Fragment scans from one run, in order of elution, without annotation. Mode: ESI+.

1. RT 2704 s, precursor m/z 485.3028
strong (>30%): 425.3655 467.3854 468.4868
medium (5-30%): 215.1614 237.2322 253.2378 257.1687 325.3652 329.3477 353.3229 356.7528 359.3437 365.3528 367.2822 393.0383 409.2957 411.4081 424.3553 427.3292 439.4878 441.4685 443.3416 449.6618 453.2547 476.9553
weak (<5%): 211.1787 265.2216 283.2394 291.2888 295.2056 311.1572 324.3379 335.3515 391.4593 407.0194 475.9726

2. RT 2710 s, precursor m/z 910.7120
strong (>30%): 650.6699 892.7657
medium (5-30%): 311.3175 319.1089 367.4021 395.3622 430.2374 507.0288 525.1285 530.3851 597.0320 624.6750 629.6671 632.5095 648.6691 649.8531 651.8132 655.3686 668.6377 698.7003 703.7935 706.6141 767.5065 795.7720 808.7776 823.8359 825.4700 826.4968 847.5553 851.7759 854.6266 864.6750 875.8365 878.9579 880.5000 893.9401

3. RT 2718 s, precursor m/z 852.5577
strong (>30%): 765.5443
medium (5-30%): 184.0583 667.6537 751.8289 767.5956 793.5553 834.9397 835.8566
weak (<5%): 325.1072 438.1797 476.4081 489.4849 583.3516 622.7781 629.6455 653.7993 664.5328 688.5450 692.5454 697.7000 698.7057 702.2966 720.9938 728.7983 754.7766 758.7473 766.5411 776.7025 779.6602 794.7728 805.0704 811.7877 816.8093 817.7412 822.2238 834.0568

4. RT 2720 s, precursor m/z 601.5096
strong (>30%): 313.2548 314.2864 315.3026 583.5037
medium (5-30%): 154.1971 227.2416 269.2868 271.2863 415.3129 416.2901 469.4504 470.4368 527.3664 543.4863 584.4940 593.0853
weak (<5%): 203.1926 240.2337 317.2325 368.2734 382.8624 413.3180 427.2444 430.3764 497.5033 504.4334 513.4177 519.3516 525.5004 541.7385 545.4420 546.2833 555.7021 565.3364 566.3279 593.7727

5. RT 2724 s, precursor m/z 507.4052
strong (>30%): 489.5070
medium (5-30%): 253.1049 433.4224 447.4221 448.4352 449.4862 471.5172 490.3444
weak (<5%): 125.1498 139.1779 183.1293 223.2214 225.1535 235.1054 263.1894 265.3011 271.1377 297.3365 315.1122 323.3989 351.3684 363.4124 387.3291 389.3620 403.4034 419.4084 421.6548 423.4059 425.1701 429.4840 445.4821 446.4546 451.4148 460.8859 477.5143 502.0878

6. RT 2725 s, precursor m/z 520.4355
strong (>30%): 502.4391 503.3561
medium (5-30%): 136.9914 324.3267 357.4414 371.1412 447.4057 460.4683 478.4536 485.3493
weak (<5%): 195.1115 204.0008 207.8552 239.3012 247.1793 286.2814 302.1982 318.3074 344.4241 347.2864 359.2382 417.4639 432.4533 434.2249 435.0826 436.0862 446.4249 449.6832 456.4731 457.3569 458.3055 461.3348 462.4376 464.3676 492.5492 504.3020

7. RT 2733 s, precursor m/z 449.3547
strong (>30%): 141.0749 142.0991 289.1868 290.1891 291.1551 308.1954 309.2001 431.4268
medium (5-30%): 85.0728 99.1004 100.0637 143.1027 307.2016 375.3387 413.4161 432.3103 433.1969
weak (<5%): 101.0251 123.0839 137.1796 149.0509 150.0447 151.0868 165.1564 167.1255 167.9550 169.0038 233.1918 275.2817 319.3096 345.0644 361.3836 373.3765 389.4368 405.4369 407.4253

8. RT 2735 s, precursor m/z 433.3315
strong (>30%): 98.9839
medium (5-30%): 149.0228 208.9523 210.9491
weak (<5%): 95.0850 109.1009 111.1167 118.1219 121.1008 123.1166 125.0954 134.0702 135.1175 137.1317 149.0604 212.9464 315.3438 316.3460 320.9176 322.9135 363.0166 415.3402 415.4456

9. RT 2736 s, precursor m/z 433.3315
strong (>30%): 127.1086 149.0561 275.1324 289.1863 320.9854 323.0490 415.4359
medium (5-30%): 85.0926 99.1048 210.9354 287.8180 293.2103 307.2026 319.0107 322.0033 359.4203 375.3976 416.3641
weak (<5%): 125.1591 167.2085 177.1205 181.1533 209.1781 223.2744 276.0964 290.1226 303.2708 320.1907 324.1168 333.3759 343.2114 344.2624 345.1930 373.2440 405.3424 424.3482

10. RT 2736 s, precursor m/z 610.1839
strong (>30%): 149.0443 221.0834 239.0939 285.0087 299.0608 355.0686
medium (5-30%): 167.0548 184.0724 225.0419 266.9980 281.0501 344.9750 400.9835 415.0351 418.9939
weak (<5%): 91.0570 104.1068 147.0652 185.0772 223.0616 268.9773 311.2928 326.9644 339.0373 341.0172 359.0276 373.0800 496.2703 497.2708 498.2702

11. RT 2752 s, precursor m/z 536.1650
strong (>30%): 149.0444 281.0503 299.0608 344.9750
medium (5-30%): 167.0548 221.0835 223.0627 225.0419 239.0942 326.9643 341.0170 359.0274 415.0352
weak (<5%): 147.0648 283.0302 285.0098 324.9865 355.0694 399.0042

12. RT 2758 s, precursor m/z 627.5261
strong (>30%): 314.3445 339.2817 340.2762 341.2871
medium (5-30%): 269.2945 270.2172 609.5244
weak (<5%): 131.1153 175.1380 201.1096 204.0809 213.1750 265.1343 266.2991 271.2361 283.3446 321.3886 323.7953 343.2950 344.4190 345.3147 393.3252 394.6844 395.3879 441.2053 469.4216 510.1006 535.7452 553.4159 567.4916 569.1027 571.5576 591.5483 610.4879

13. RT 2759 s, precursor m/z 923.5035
strong (>30%): 298.9923 339.2885 343.1935 923.4918
medium (5-30%): 95.0854 227.2000 280.9716 321.2092 361.2726 399.2197 457.2028 475.2114 479.1861 625.5169 637.2659 659.2477 779.4523
weak (<5%): 93.0694 109.1007 119.0854 121.1007 133.1003 149.1316 184.0720 203.1783 262.9620 265.2509 316.9932 339.2182 369.2081 515.2003 545.2188 567.2008 585.2128 619.2520 641.2390

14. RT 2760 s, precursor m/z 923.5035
strong (>30%): 298.9869 663.5858
medium (5-30%): 339.2664 343.1933 457.2353 479.2814 567.2866 585.3735 619.3520 681.5457 779.5946 905.7174
weak (<5%): 299.8333 344.3705 399.2766 505.2858 545.3785 563.3727 565.3827 568.2208 611.1785 625.6702 637.3376 641.4648 659.4484 664.5878 682.6082 761.5765 838.5144 906.8469 915.0927

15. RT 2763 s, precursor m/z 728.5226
strong (>30%): 184.0100
medium (5-30%): 668.6086 669.5621 710.6957 711.6589
weak (<5%): 184.8159 413.3856 437.2249 455.3437 468.3706 483.4388 494.3362 512.6251 539.5527 631.5884 643.5765 654.1289 670.6194 673.3207 679.4224 684.4530 692.6708 693.6292 695.4441 701.3672 709.9817 712.5933

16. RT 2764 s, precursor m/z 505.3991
strong (>30%): 487.4842
medium (5-30%): 202.1217 207.0831 259.2611 283.1309 284.3359 375.3405 379.4442 393.4359 411.4261 447.3245 449.5355 458.3539 473.4553 488.5500
weak (<5%): 183.8276 221.1332 249.2747 265.1668 281.1440 305.3132 359.3200 361.1533 362.8465 397.3263 398.3720 407.2190 420.2058 421.2939 428.9227 435.5143 445.6874 446.3912 474.1754 477.4390 496.8403

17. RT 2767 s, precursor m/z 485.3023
strong (>30%): 425.4441 466.6604 468.5521
medium (5-30%): 121.1058 149.1447 183.1966 223.2073 225.0994 233.1308 239.2882 251.3119 255.2389 267.3025 275.3172 281.1562 282.1529 309.2074 325.3011 329.2459 343.3507 353.3503 359.3003 367.2250 381.6618 397.3233 407.4787 409.3804 421.8959 426.3040 427.5195 439.4454 440.4560 441.4630 448.6894 449.4062 477.1553

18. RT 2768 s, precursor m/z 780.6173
strong (>30%): 184.0728 227.1998 255.2310
medium (5-30%): 185.0764
weak (<5%): 95.0854 124.9996 186.0771

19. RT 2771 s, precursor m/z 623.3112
strong (>30%): 267.2504 567.4857 605.7766 606.3964
medium (5-30%): 322.0726 511.3240 563.5160 565.4833 604.9766
weak (<5%): 249.2804 267.9689 313.3643 329.0367 339.3736 349.3607 361.3092 407.3466 449.2031 451.4411 477.4534 491.4706 493.2674 499.6002 513.0431 519.5788 523.5073 525.3530 535.5383 547.4033 568.1935 569.8492 578.5131 587.6891 591.4078 596.7299 614.9875

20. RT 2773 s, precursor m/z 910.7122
strong (>30%): 283.0182 284.0215 285.0227
medium (5-30%): 286.0262 340.2929 626.5227 628.5292 648.4975 650.5098
weak (<5%): 95.0854 95.9943 106.8890 109.1005 121.0998 141.8435 203.0514 203.1781 234.7336 264.8070 265.0071 266.2545 270.9372 282.2802 337.0697 339.2858 341.2961 360.6538 404.2878 601.9611 627.5200 649.5068 668.5208 700.8638 809.6548 893.8736

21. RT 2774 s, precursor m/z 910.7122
strong (>30%): 648.6893 649.6377 650.6465
medium (5-30%): 283.0769 284.0515 285.0651 626.6576 627.7529 628.6730 647.7126 651.6952 666.6871 892.8616 893.9205
weak (<5%): 286.0070 309.2992 341.3863 635.6580 658.5896 701.5630 725.7731 740.9279 809.6765 816.8356 823.8828 825.7596 834.9213 847.1632 850.6707 851.5876 853.0090 856.7570 867.7737 873.1526 875.9033 879.4789

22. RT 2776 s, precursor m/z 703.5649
strong (>30%): 184.0588
medium (5-30%): 185.0767 186.0182 685.6952
weak (<5%): 643.6090 644.5385 684.9137 686.6666

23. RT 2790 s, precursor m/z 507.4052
strong (>30%): 489.5074
medium (5-30%): 253.2646 447.3564 448.3702 449.2933 451.3311 471.4808 477.4885 490.5327
weak (<5%): 151.1542 193.1703 225.1668 243.0934 271.1241 281.3030 283.1913 326.3087 333.2744 349.2301 357.1581 363.3435 375.3758 377.4201 379.4319 405.4685 419.3449 423.4614 433.4072 443.5131 445.5133 450.3960 461.5533 462.4652 464.4599 475.4608 479.5865

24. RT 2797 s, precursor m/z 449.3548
strong (>30%): 141.0606 142.1097 289.2810 290.2140 291.1684 431.5029
medium (5-30%): 86.0913 99.0984 100.1392 143.1357 288.1634 307.2218 308.2358 309.1895 391.4198
weak (<5%): 101.1217 149.0036 150.0857 151.0771 153.1751 165.1478 168.2124 267.3158 277.2811 281.3149 292.0989 323.2454 351.4034 375.3489 387.3590 389.3756 407.4484 413.4855 430.3182 432.3172 433.1282

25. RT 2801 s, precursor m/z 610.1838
strong (>30%): 355.0690
medium (5-30%): 149.0445 221.0836 239.0942 281.0504 285.0089 299.0610 400.9837 415.0354 418.9944
weak (<5%): 167.0550 184.0730 225.0423 266.9980 344.9752 359.0287 373.0800 489.0546

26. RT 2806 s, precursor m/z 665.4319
strong (>30%): 541.4759 647.4217
medium (5-30%): 146.9812 149.0596 184.0731 497.2408 501.4818 535.2944 540.4722 553.3080 591.3582
weak (<5%): 106.8870 118.0628 123.0410 157.8064 207.1359 272.9006 405.7454 419.3985 479.2346 609.3680

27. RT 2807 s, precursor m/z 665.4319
strong (>30%): 609.4781 647.5669
medium (5-30%): 540.5704 541.5984 591.4758
weak (<5%): 553.3869 607.5830 648.6424

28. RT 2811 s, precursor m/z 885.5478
strong (>30%): 625.6169 800.7142
medium (5-30%): 283.0109 603.5031 723.7512 867.8394
weak (<5%): 283.9334 285.1124 309.2079 451.4882 521.4168 571.3162 581.5211 615.4819 623.8576 624.6970 697.7731 700.9878 735.6705 741.5992 798.8461 800.0780 801.7026 811.7720 823.9613 825.7023 826.6372 829.8575 839.7982 841.8120 849.7271 853.8635 860.5541 867.1750 868.7864 870.3359

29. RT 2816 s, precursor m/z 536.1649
strong (>30%): 149.0445 281.0505 299.0611 344.9754
medium (5-30%): 167.0550 221.0836 223.0630 225.0424 239.0942 326.9648 341.0170 359.0277 415.0355
weak (<5%): 147.0653 283.0290 285.0101 355.0693 399.0025

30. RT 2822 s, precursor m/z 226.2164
strong (>30%): 166.1296 167.2062
medium (5-30%): 100.1193 141.1477 150.1039 208.1552 209.2664
weak (<5%): 113.1535 123.1565 128.1153 142.0901 181.1840 182.2237 184.2339 192.1517 194.2200 210.2023

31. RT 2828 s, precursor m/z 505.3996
strong (>30%): 487.4335 497.0645
medium (5-30%): 113.0655 175.1078 201.1715 203.1657 209.2330 265.2967 268.3267 293.2783 353.1943 359.7116 361.4026 373.3890 379.4524 389.4445 407.4458 415.3070 431.3157 435.4960 445.3959 447.4598 449.4464 461.7753 469.5470 477.4781 488.0830 489.2234
weak (<5%): 135.0885 165.7979 211.1757 251.2612 307.2497 335.4165 356.1223 410.2972

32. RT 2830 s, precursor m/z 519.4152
strong (>30%): 463.3005 474.5371 501.4507
medium (5-30%): 416.4123 418.4216 445.3918 459.3591 461.4494 473.4907 475.5491 483.5040 502.3403
weak (<5%): 123.0606 265.2185 281.0391 313.1967 335.3191 361.2997 363.4501 389.3214 393.4251 407.4168 415.1034 417.3719 419.3676 431.4478 442.3622 443.4956 446.5147 456.5483 464.2968 477.5367 484.5208 487.5444 503.3146 511.0671

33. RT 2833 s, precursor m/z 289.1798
strong (>30%): 271.2317 272.1797
medium (5-30%): 97.0755 106.0727 107.1172 179.0735 191.2003 201.1762 205.1382 207.1238 225.1891 229.2054 261.2897
weak (<5%): 69.0328 109.1388 121.0313 123.0671 125.9188 135.1059 146.9313 149.1923 155.1121 157.0303 161.0910 171.1793 181.1298 199.2281 215.2189 219.2786 231.2891 232.0089 243.2646 248.9123 252.0662 259.0572 287.1714

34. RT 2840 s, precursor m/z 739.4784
strong (>30%): 680.5559
medium (5-30%): 184.0477 503.3833 556.6235 679.3785 721.7767
weak (<5%): 185.0896 227.2166 228.2709 255.2503 257.3001 435.3491 457.3498 525.5759 551.5013 555.9843 598.5899 608.7657 615.7458 621.6985 641.6907 645.4658 653.5842 663.7643 665.5068 675.9685 681.6086 683.6051 689.5344 721.0050 722.8464

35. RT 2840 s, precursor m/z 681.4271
strong (>30%): 184.0726 481.2119 513.2379 537.2737
medium (5-30%): 185.0764 186.0766 425.1499 439.2007 457.1759 479.2331 495.2674 535.2956 569.2979 591.3572 593.3373 647.4181
weak (<5%): 106.8801 123.0413 137.0560 155.8559 157.8962 164.0102 208.2561 271.2747 283.2631 295.0006 335.1706 343.0617 383.1337 399.1340 431.1314 509.8507 522.0336 540.4673 597.5068 671.2886

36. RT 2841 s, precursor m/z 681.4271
strong (>30%): 625.5061
medium (5-30%): 569.3832 647.5432
weak (<5%): 540.6694 591.5322 607.5308 626.5685 663.1233 663.7763

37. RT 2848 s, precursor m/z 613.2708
strong (>30%): 239.2716 596.2148
medium (5-30%): 340.0959 355.1389 356.2409 357.1302 358.1470 594.5688
weak (<5%): 221.2738 240.1115 283.2682 341.1174 371.4455 372.2452 373.2644 553.4719 557.4970 580.2328 596.9697

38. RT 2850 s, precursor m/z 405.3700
strong (>30%): 293.2526
medium (5-30%): 294.3376 387.3432
weak (<5%): 123.1359 167.0704 233.1619 247.1347 251.1801 261.1397 267.2817 279.2591 289.2126 321.3051 331.3952 345.3542 347.4048 348.3943 349.1870 369.4386 377.4310 388.3167

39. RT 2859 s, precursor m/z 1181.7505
strong (>30%): 363.2928 463.5406 530.5494 550.7709 682.6732 852.5610 854.6393 902.1185 929.6995 969.9833 998.0983 1015.2460 1033.4636 1061.9626 1062.9128 1082.0842 1096.7151 1120.5341 1149.8993 1152.4829 1164.0980 1165.3452
medium (5-30%): 256.1585 309.2895 559.2797 572.1116 653.6698 742.7443 782.5447 817.6842 891.0222 964.5482 977.8834 1047.9524 1053.6198 1059.0547

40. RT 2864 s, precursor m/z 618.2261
strong (>30%): 618.2250
weak (<5%): 100.0841 104.0094 123.1392 162.8678 259.9980 307.2290 374.9934 439.7375 468.7139 520.5780

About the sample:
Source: Homo sapiens
Mass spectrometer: LTQ Orbitrap Velos
Sample: material: primary lung fibroblasts; time: 12 h; treatment: mock infection (control); method: lipidomics LC-MS/MS, HSST3 column, positive mode
Dataset: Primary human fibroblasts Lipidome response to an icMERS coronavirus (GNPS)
